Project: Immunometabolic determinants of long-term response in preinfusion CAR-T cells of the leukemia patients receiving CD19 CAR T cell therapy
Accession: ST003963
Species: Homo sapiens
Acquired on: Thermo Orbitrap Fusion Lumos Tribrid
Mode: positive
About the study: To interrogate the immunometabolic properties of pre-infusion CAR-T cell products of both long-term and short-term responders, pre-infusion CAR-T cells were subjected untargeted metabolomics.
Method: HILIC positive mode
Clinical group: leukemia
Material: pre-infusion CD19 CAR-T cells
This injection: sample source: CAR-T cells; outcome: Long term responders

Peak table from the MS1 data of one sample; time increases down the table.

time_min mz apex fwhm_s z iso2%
1.22 131.081 3.7e5 2 - -
1.22 104.071 3.4e5 8 - -
1.22 126.066 3.2e5 2 - -
1.22 144.102 1.6e5 6 - -
1.22 102.055 1.5e5 3 - -
1.22 193.122 1.4e5 21 - -
1.23 122.071 9.5e5 2 - -
1.23 110.071 8.5e5 3 - -
1.23 202.108 7.7e5 4 - -
1.23 112.087 6.3e5 4 - -
1.23 188.093 4.5e5 14 - -
1.23 119.081 4.4e5 5 - -
1.23 126.103 4.1e5 2 - -
1.23 165.113 3.8e5 5 - -
1.23 138.103 3.7e5 2 - -
1.23 151.097 3.5e5 4 - -
1.23 153.113 3.2e5 2 - -
1.23 176.093 2.8e5 2 - -
1.23 139.086 2.7e5 5 - -
1.23 243.134 2.4e5 4 - -
1.23 158.092 2.1e5 6 - -
1.23 136.076 1.9e5 4 - -
1.23 123.117 1.7e5 13 - -
1.23 216.124 1.6e5 4 - -
1.23 209.117 1.4e5 7 - -
1.23 84.044 1.2e5 2 - -
1.23 150.103 1.2e5 4 - -
1.24 136.112 5.3e5 15 - -
1.24 102.091 4.3e5 57 - -
1.24 354.337 2.1e5 9 - -
1.24 250.144 2.0e5 16 - -
1.24 152.107 1.9e5 17 - -
1.24 89.034 1.8e5 5 - -
1.24 148.112 1.8e5 4 - -
1.24 168.138 1.7e5 4 - -
1.24 368.316 1.6e5 12 - -
1.24 220.169 1.5e5 5 - -
1.24 302.196 1.3e5 39 - -
1.24 169.002 1.3e5 11 - -
1.24 163.123 1.2e5 5 - -
1.24 169.097 1.2e5 105 - -
1.24 188.128 9.5e4 5 - -
1.26 352.321 3.9e5 103 1 -
1.26 150.091 1.9e5 16 - -
1.26 112.076 1.3e5 50 - -
1.26 188.103 1.2e5 6 - -
1.26 234.149 1.1e5 34 - -
1.26 308.116 9.5e4 5 - -
1.27 265.163 3.1e5 111 - -
1.27 116.107 2.8e5 107 - -
1.27 199.108 1.3e5 8 - -
1.27 340.284 1.2e5 25 - -
1.27 127.050 1.1e5 18 - -
1.27 296.186 1.1e5 5 - -
1.27 194.005 1.1e5 9 - -
1.27 202.089 1.1e5 6 - -
1.27 438.379 9.7e4 5 - -
1.28 165.091 1.5e5 82 - -
1.28 185.092 1.1e5 47 - -
1.29 167.107 1.6e5 91 - -
1.29 140.107 9.6e4 17 - -
1.30 71.060 9.7e4 14 - -
1.31 108.081 2.5e5 130 - -
1.31 172.097 1.1e5 80 - -
1.31 320.207 9.7e4 12 - -
1.32 136.087 5.2e5 3 - -
1.32 137.082 3.5e5 3 - -
1.32 190.109 3.5e5 7 - -
1.32 139.087 2.7e5 5 - -
1.32 138.066 2.5e5 20 - -
1.32 177.113 2.3e5 7 - -
1.32 96.068 2.2e5 6 - -
1.32 152.082 2.0e5 7 - -
1.32 231.135 1.2e5 7 - -
1.32 253.119 1.0e5 7 - -
1.32 98.984 9.8e4 14 - -
1.32 162.103 9.4e4 5 - -
1.34 179.093 2.6e5 8 - -
1.34 192.124 1.6e5 8 - -
1.34 148.087 1.6e5 7 - -
1.34 189.114 1.2e5 4 - -
1.34 121.076 1.2e5 6 - -
1.34 214.108 1.1e5 13 - -
1.34 330.264 1.0e5 13 - -
1.34 283.154 9.9e4 5 - -
1.34 181.086 9.5e4 14 - -
1.35 127.123 1.1e5 13 - -
1.36 97.065 3.5e5 19 - -
1.36 227.009 9.4e4 10 - -
1.37 110.071 9.1e5 3 - -
1.37 163.098 8.4e5 4 - -
1.37 122.071 7.9e5 3 - -
1.37 140.082 7.6e5 6 - -
1.37 112.087 4.5e5 3 - -
1.37 99.092 4.1e5 37 - -
1.37 126.066 3.3e5 8 - -
1.37 204.124 2.5e5 7 - -
1.37 107.060 2.0e5 4 - -
1.37 229.120 1.7e5 7 - -
1.37 120.056 1.4e5 5 - -
1.37 100.063 1.3e5 4 - -
1.37 215.104 1.2e5 3 - -
1.37 108.056 1.2e5 8 - -
1.37 169.170 1.1e5 44 - -
1.38 101.071 1.0e6 3 - -
1.38 101.035 3.3e5 7 - -
1.38 145.097 3.1e5 3 - -
1.38 76.039 2.7e5 7 - -
1.38 165.113 2.5e5 6 - -
1.38 86.084 2.4e5 4 - -
1.38 103.087 2.3e5 19 - -
1.38 184.108 9.9e4 13 - -
1.38 157.975 1.2e5 11 - -
1.38 272.149 9.7e4 13 - -
1.42 123.100 9.4e5 45 - -
1.43 139.075 1.9e5 29 - -
1.43 212.128 1.7e5 78 - -
1.44 214.144 4.7e5 131 - -
1.45 97.076 1.1e6 5 - -
1.45 115.087 8.2e5 7 1 -
1.45 96.081 1.6e5 19 - -
1.46 144.077 6.5e5 16 - -
1.46 134.081 1.3e5 7 - -
1.46 339.289 1.1e5 19 - -
1.46 280.264 1.1e5 33 - -
1.47 113.107 9.8e5 3 - -
1.47 188.128 1.2e5 32 - -
1.47 198.112 1.0e5 16 - -
1.47 135.117 9.9e4 5 - -
1.47 251.128 9.4e4 8 - -
1.48 123.058 3.5e5 3 - -
1.48 734.563 9.3e4 6 - -
1.49 140.082 9.5e5 2 - -
1.49 123.059 3.5e5 6 - -
1.49 96.056 2.7e5 5 - -
1.49 96.068 2.3e5 8 - -
1.49 167.093 2.3e5 7 - -
1.49 141.066 2.0e5 38 - -
1.49 256.176 1.1e5 2 - -
1.50 123.049 2.6e5 5 - -
1.50 238.144 9.6e4 9 - -
1.50 344.228 9.6e4 19 - -
1.51 157.170 1.0e5 19 - -
1.51 75.093 9.8e4 27 - -
1.51 756.553 9.6e4 9 - -
1.52 226.180 5.9e5 108 1 -
1.52 123.060 3.9e5 8 - -
1.52 277.191 1.4e5 29 - -
1.53 113.107 9.2e5 2 - -
1.53 81.017 3.8e5 17 - -
1.53 200.093 1.6e5 5 - -
1.53 177.113 1.4e5 5 - -
1.53 152.082 1.3e5 7 - -
1.53 192.124 1.2e5 6 - -
1.54 124.052 9.4e5 5 - -
1.55 80.049 8.7e5 10 - -
1.55 126.972 1.0e5 64 - -
1.56 283.154 1.1e5 27 - -
1.57 80.024 1.4e5 17 - -
1.58 131.162 6.4e5 32 - -
1.58 123.062 3.7e5 3 - -
1.58 247.981 1.3e5 11 - -
1.58 140.082 6.1e5 2 - -
1.58 289.007 3.4e5 14 - -
1.58 75.055 1.4e5 28 - -
1.58 137.046 1.2e5 81 - -
1.58 155.974 9.7e4 6 - -
1.60 412.342 1.2e5 22 - -
1.60 122.099 9.4e4 5 - -
1.61 200.128 9.8e4 10 - -
1.63 163.098 5.7e5 3 - -
1.63 142.061 9.5e4 5 - -
1.63 127.050 9.5e4 6 - -
1.63 392.246 9.4e4 16 - -
1.64 101.071 9.0e5 3 - -
1.64 115.087 8.3e5 9 - -
1.64 165.113 2.5e5 2 - -
1.64 190.109 2.0e5 5 - -
1.64 127.123 1.2e5 6 - -
1.64 227.176 1.2e5 28 - -
1.64 358.244 1.1e5 3 - -
1.65 113.107 8.9e5 12 - -
1.65 216.134 1.8e5 18 - -
1.65 248.096 1.1e5 30 - -
1.65 181.086 9.6e4 27 - -
1.65 202.089 9.5e4 25 - -
1.65 237.149 9.4e4 81 - -
1.66 124.052 9.6e5 5 - -
1.66 228.232 3.6e5 137 - -
1.66 178.284 1.9e5 6 - -
1.66 272.095 1.0e5 71 - -
1.66 220.002 1.0e5 18 - -
1.67 80.049 8.7e5 22 - -
1.67 90.055 1.3e5 14 - -
1.67 274.023 1.2e5 16 - -
1.68 125.071 4.6e5 3 - -
1.68 101.035 3.8e5 3 - -
1.68 145.097 3.1e5 6 - -
1.68 112.050 3.1e5 14 - -
1.68 119.060 3.0e5 18 - -
1.68 119.082 2.8e5 3 - -
1.68 288.039 2.1e5 17 - -
1.68 100.039 1.8e5 3 - -
1.68 128.118 1.0e5 4 - -
1.69 140.082 1.0e6 3 - -
1.69 163.098 8.1e5 2 - -
1.69 95.060 7.4e5 7 - -
1.69 122.071 6.9e5 3 - -
1.69 76.039 4.8e5 3 - -
1.69 115.050 4.3e5 3 - -
1.69 202.108 3.9e5 10 - -
1.69 149.082 3.9e5 3 - -
1.69 112.087 3.5e5 5 - -
1.69 126.102 3.3e5 3 - -
1.69 86.084 3.0e5 5 - -
1.69 136.087 2.9e5 3 - -
1.69 138.103 2.5e5 3 - -
1.69 96.068 2.2e5 3 - -
1.69 137.082 2.1e5 5 - -
1.69 158.092 2.1e5 5 - -
1.69 167.093 2.1e5 6 - -
1.69 72.044 1.8e5 6 - -
1.69 178.109 1.5e5 3 - -
1.69 204.124 1.5e5 9 - -
1.69 142.098 1.3e5 6 - -
1.69 175.098 1.3e5 8 - -
1.69 150.103 1.3e5 3 - -
1.69 188.093 1.2e5 5 - -
1.69 788.611 1.0e5 21 - -
1.69 165.077 1.0e5 13 - -
1.69 71.060 9.8e4 45 - -
1.69 84.044 9.6e4 35 - -
1.70 123.061 4.2e5 6 - -
1.71 123.080 6.7e5 3 - -
1.71 756.553 1.2e5 24 - -
1.72 253.020 9.0e5 163 - -
1.73 443.233 6.5e5 16 1 -
1.73 267.159 1.5e5 43 - -
1.73 149.096 1.3e5 28 - -
1.73 177.127 1.1e5 63 - -
1.73 141.102 1.0e5 75 - -
1.73 335.295 9.9e4 34 - -
1.73 257.127 9.3e4 13 - -
1.76 482.405 9.6e4 11 - -
1.76 173.092 9.4e4 13 - -
1.76 272.186 9.4e4 13 - -
1.77 123.080 7.8e5 4 - -
1.77 170.117 5.3e5 131 - -
1.77 155.107 1.2e5 128 - -
1.77 365.145 1.0e5 7 - -
1.77 348.202 9.4e4 31 - -
1.79 316.321 2.5e5 14 - -
1.79 83.049 1.7e5 58 - -
1.79 178.284 1.3e5 16 - -
1.79 228.160 1.2e5 117 - -
1.79 79.042 1.1e5 13 - -
1.79 153.102 1.0e5 25 - -
1.80 114.091 8.9e5 7 - -
1.80 138.091 8.1e5 23 - -
1.80 146.980 5.5e5 102 - -
1.80 211.993 3.5e5 104 - -
1.80 179.118 2.2e5 90 - -
1.80 394.154 1.4e5 48 - -
1.80 217.105 1.4e5 18 - -
1.80 212.991 1.3e5 18 - -
1.80 253.118 1.2e5 39 - -
1.80 376.233 9.9e4 61 - -
1.80 120.066 9.9e4 18 - -
1.81 137.082 2.2e5 3 - -
1.81 120.056 1.5e5 18 - -
1.81 148.087 1.4e5 16 - -
1.81 225.112 1.1e5 22 - -
1.81 272.149 1.1e5 41 - -
1.81 82.053 1.0e5 5 - -
1.82 112.087 4.2e5 3 - -
1.82 165.113 2.2e5 10 - -
1.82 192.124 2.0e5 10 - -
1.82 178.109 1.8e5 10 - -
1.82 176.093 1.6e5 9 - -
1.82 241.119 1.2e5 6 - -
1.83 123.080 7.5e5 8 - -
1.83 684.203 9.7e4 41 - -
1.84 300.202 1.4e5 18 - -
1.84 211.997 1.4e5 10 - -
1.84 251.128 9.6e4 33 - -
1.85 336.202 1.6e5 102 - -
1.85 74.094 1.1e5 4 - -
1.85 113.107 9.3e5 12 1 -
1.86 254.024 1.6e5 66 - -
1.87 288.290 5.0e5 15 - -
1.87 612.182 1.2e5 48 - -
1.87 298.274 9.8e4 45 - -
1.90 280.263 1.2e5 48 - -
1.90 380.264 1.1e5 119 - -
1.91 174.149 8.7e5 22 1 -
1.91 289.293 1.0e5 15 - -
1.91 335.295 1.0e5 13 - -
1.91 320.207 9.3e4 27 - -
1.92 153.113 1.5e5 13 - -
1.92 344.228 1.5e5 7 - -
1.92 84.056 1.2e5 5 - -
1.92 664.457 1.2e5 29 - -
1.93 258.206 1.7e5 101 - -
1.93 412.342 1.2e5 7 - -
1.93 372.243 9.4e4 10 - -
1.93 138.103 2.1e5 4 - -
1.93 137.082 1.7e5 4 - -
1.93 175.098 9.8e4 4 - -
1.93 134.071 9.7e4 8 - -
1.94 188.093 1.0e5 4 - -
1.94 200.093 1.0e5 4 - -
1.96 123.080 8.2e5 3 - -
1.96 244.191 4.4e5 113 - -
1.96 210.009 3.0e5 104 - -
1.96 153.091 2.2e5 39 - -
1.96 355.952 1.3e5 38 - -
1.96 168.065 1.3e5 11 - -
1.96 189.123 1.1e5 50 - -
1.96 734.563 1.0e5 14 - -
1.97 144.982 1.1e6 122 - -
1.97 115.087 9.1e5 13 - -
1.97 169.086 2.1e5 83 - -
1.97 227.009 1.2e5 101 - -
1.98 577.519 1.1e5 29 - -
1.99 114.091 9.4e5 14 - -
1.99 156.138 2.0e5 33 - -
1.99 251.164 9.8e4 28 - -
1.99 352.142 9.5e4 104 - -
1.99 294.207 9.4e4 11 - -
2.00 113.107 9.0e5 11 - -
2.00 156.991 1.2e5 19 - -
2.01 275.095 1.8e5 104 - -
2.01 260.149 9.5e4 45 - -
2.02 250.025 4.9e5 155 - -
2.02 167.986 3.2e5 61 - -
2.02 168.982 2.3e5 84 - -
2.02 283.283 1.1e5 57 - -
2.03 165.991 7.5e5 178 - -
2.03 338.342 3.8e5 122 - -
2.03 208.021 1.1e5 60 - -
2.03 374.217 1.1e5 4 - -
2.03 438.379 1.0e5 84 - -
2.04 97.065 4.0e5 69 - -
2.04 254.018 2.5e5 106 - -
2.04 361.961 1.0e5 32 - -
2.05 123.080 7.3e5 4 - -
2.05 194.005 1.2e5 56 - -
2.05 89.035 1.1e5 12 - -
2.05 402.988 1.1e5 12 - -
2.05 684.202 9.5e4 6 - -
2.06 98.079 3.2e5 46 - -
2.06 238.144 1.1e5 85 - -
2.06 84.044 9.4e4 12 - -
2.08 74.098 2.6e5 8 - -
2.10 163.098 1.1e6 5 - -
2.10 136.087 5.2e5 5 - -
2.10 151.098 4.9e5 2 - -
2.10 112.087 4.8e5 3 - -
2.10 149.082 4.6e5 3 - -
2.10 202.108 4.3e5 3 - -
2.10 101.035 4.1e5 3 - -
2.10 161.082 3.8e5 5 - -
2.10 76.039 3.8e5 2 - -
2.10 126.103 3.8e5 3 - -
2.10 138.103 3.3e5 5 - -
2.10 137.082 3.2e5 3 - -
2.10 179.093 3.0e5 6 - -
2.10 86.084 3.0e5 4 - -
2.10 190.109 2.8e5 4 - -
2.10 165.113 2.7e5 3 - -
2.10 96.068 2.6e5 5 - -
2.10 178.109 2.5e5 3 - -
2.10 153.114 2.5e5 3 - -
2.10 243.134 2.4e5 12 - -
2.10 177.113 2.1e5 3 - -
2.10 175.098 2.1e5 3 - -
2.10 167.093 2.0e5 4 - -
2.10 229.120 1.9e5 4 - -
2.10 150.103 1.8e5 3 - -
2.10 134.071 1.8e5 4 - -
2.10 107.060 1.7e5 13 - -
2.10 204.124 1.7e5 3 - -
2.10 176.093 1.7e5 3 - -
2.10 165.077 1.7e5 3 - -
2.10 216.124 1.6e5 3 - -
2.10 188.093 1.6e5 4 - -
2.10 84.056 1.6e5 6 - -
2.10 121.064 1.5e5 3 - -
2.10 128.118 1.5e5 10 - -
2.10 152.082 1.4e5 4 - -
2.10 192.124 1.4e5 3 - -
2.10 142.098 1.3e5 8 - -
2.10 189.114 1.3e5 3 - -
2.10 142.061 1.3e5 5 - -
2.10 182.093 1.2e5 8 - -
2.10 135.066 1.1e5 7 - -
2.10 200.093 1.1e5 3 - -
2.10 168.113 1.1e5 6 - -
2.10 241.119 1.1e5 18 - -
2.10 90.055 1.1e5 15 - -
